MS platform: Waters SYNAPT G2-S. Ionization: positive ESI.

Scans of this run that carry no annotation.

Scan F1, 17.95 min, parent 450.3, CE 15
1. 66.9 (5312)
2. 129.1 (2598)
3. 152.6 (3574)
4. 168.1 (2037)
5. 221.6 (1804)
6. 247.2 (1704)
7. 249.2 (1892)
8. 250.2 (1570)
9. 286.9 (2037)
10. 294.2 (2959)
11. 298.8 (1537)
12. 335.3 (2164)
13. 335.4 (2050)
14. 352.1 (1470)
15. 375.7 (1937)
16. 413.3 (3005)
17. 441.2 (2004)
18. 450.3 (10000)

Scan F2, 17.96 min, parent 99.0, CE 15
1. 50.3 (4724)
2. 55.9 (10000)
3. 56.0 (3076)
4. 57.0 (2563)
5. 60.7 (2822)
6. 61.9 (2437)
7. 62.1 (3333)
8. 67.9 (2659)
9. 69.1 (3589)
10. 70.0 (2651)
11. 71.2 (2693)
12. 76.3 (3589)
13. 76.9 (3718)
14. 77.6 (2437)
15. 79.7 (3718)
16. 87.4 (2693)
17. 94.1 (2822)
18. 94.2 (3076)

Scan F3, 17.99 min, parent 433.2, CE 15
1. 51.3 (4463)
2. 103.1 (4690)
3. 105.9 (3262)
4. 141.8 (3374)
5. 146.1 (3433)
6. 165.1 (6177)
7. 171.0 (3774)
8. 194.1 (3318)
9. 222.2 (5835)
10. 250.7 (3433)
11. 277.6 (3833)
12. 305.0 (3032)
13. 323.6 (3262)
14. 341.1 (4062)
15. 388.2 (10000)
16. 388.2 (4292)
17. 433.2 (6616)
18. 433.3 (6221)

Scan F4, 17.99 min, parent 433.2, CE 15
1. 68.6 (3757)
2. 109.1 (3306)
3. 134.1 (3557)
4. 165.1 (2654)
5. 222.1 (3958)
6. 249.2 (3206)
7. 304.3 (2455)
8. 316.2 (4058)
9. 339.2 (2355)
10. 347.1 (2654)
11. 387.2 (3484)
12. 388.2 (2810)
13. 388.2 (2239)
14. 389.2 (4458)
15. 433.2 (6221)
16. 433.2 (10000)
17. 433.3 (3230)
18. 433.4 (2505)

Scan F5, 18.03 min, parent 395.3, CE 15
1. 65.2 (2177)
2. 166.1 (2593)
3. 181.6 (3657)
4. 204.3 (2732)
5. 209.1 (2593)
6. 267.7 (2407)
7. 271.6 (2177)
8. 299.1 (2177)
9. 313.0 (2546)
10. 321.7 (4631)
11. 331.1 (3196)
12. 336.2 (3162)
13. 349.6 (3289)
14. 350.7 (3379)
15. 354.1 (3518)
16. 372.7 (2231)
17. 395.3 (10000)
18. 395.3 (6284)

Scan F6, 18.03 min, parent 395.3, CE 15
1. 122.6 (3333)
2. 159.1 (2986)
3. 161.6 (4375)
4. 181.6 (6318)
5. 187.1 (3193)
6. 233.1 (3333)
7. 250.8 (3193)
8. 261.6 (5762)
9. 262.2 (3958)
10. 299.1 (3438)
11. 299.2 (3374)
12. 299.5 (3403)
13. 315.2 (2917)
14. 326.2 (3057)
15. 330.9 (3403)
16. 350.2 (6152)
17. 377.9 (5991)
18. 395.3 (10000)

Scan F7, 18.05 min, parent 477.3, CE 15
1. 122.1 (986)
2. 163.4 (1609)
3. 191.1 (1177)
4. 215.1 (1367)
5. 216.6 (1765)
6. 281.1 (1055)
7. 286.4 (986)
8. 294.2 (3616)
9. 297.7 (1177)
10. 357.2 (969)
11. 378.7 (1142)
12. 414.2 (1938)
13. 432.2 (5605)
14. 432.5 (986)
15. 434.2 (1088)
16. 441.8 (1436)
17. 473.7 (1350)
18. 477.3 (10000)

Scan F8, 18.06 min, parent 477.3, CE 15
1. 69.0 (895)
2. 71.7 (777)
3. 130.4 (760)
4. 138.1 (760)
5. 146.1 (811)
6. 191.1 (1301)
7. 207.0 (2303)
8. 224.8 (743)
9. 227.5 (963)
10. 248.2 (1120)
11. 281.1 (845)
12. 294.2 (1246)
13. 414.2 (2039)
14. 424.8 (1267)
15. 432.2 (3582)
16. 433.2 (1047)
17. 448.7 (1334)
18. 477.3 (10000)

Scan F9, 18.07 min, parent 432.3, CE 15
1. 56.6 (1924)
2. 58.0 (2268)
3. 86.1 (1921)
4. 109.0 (2563)
5. 186.2 (1924)
6. 222.1 (7544)
7. 224.2 (1993)
8. 267.2 (2166)
9. 327.0 (3987)
10. 386.2 (2749)
11. 386.2 (1801)
12. 387.2 (5430)
13. 388.2 (9624)
14. 388.2 (3215)
15. 388.2 (2062)
16. 414.2 (2062)
17. 432.3 (10000)
18. 432.4 (1924)

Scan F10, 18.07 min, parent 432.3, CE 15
1. 86.1 (2031)
2. 95.1 (1917)
3. 137.1 (1495)
4. 165.1 (1409)
5. 168.1 (1725)
6. 222.1 (3374)
7. 226.4 (1379)
8. 249.2 (2952)
9. 273.8 (2568)
10. 305.0 (2512)
11. 326.3 (1571)
12. 387.2 (6460)
13. 388.2 (7217)
14. 388.2 (1456)
15. 401.0 (1379)
16. 410.2 (3411)
17. 432.3 (10000)
18. 432.4 (2798)

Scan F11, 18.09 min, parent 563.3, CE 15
1. 81.5 (1776)
2. 89.7 (1776)
3. 97.6 (1809)
4. 100.3 (1776)
5. 111.5 (1875)
6. 113.1 (2170)
7. 142.1 (2302)
8. 165.1 (3738)
9. 211.1 (2778)
10. 246.7 (1941)
11. 359.1 (2203)
12. 361.3 (1842)
13. 393.3 (1809)
14. 518.3 (3611)
15. 519.4 (3650)
16. 545.3 (4209)
17. 563.3 (10000)
18. 563.4 (2161)

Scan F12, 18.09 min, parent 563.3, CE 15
1. 86.1 (4319)
2. 109.1 (2019)
3. 123.0 (2896)
4. 165.1 (4226)
5. 182.1 (1946)
6. 183.1 (2421)
7. 211.1 (3418)
8. 246.6 (2563)
9. 305.2 (2041)
10. 313.1 (2659)
11. 359.2 (2754)
12. 360.2 (2590)
13. 472.3 (2421)
14. 517.3 (1899)
15. 518.4 (5176)
16. 545.3 (6553)
17. 563.3 (10000)
18. 563.4 (3291)
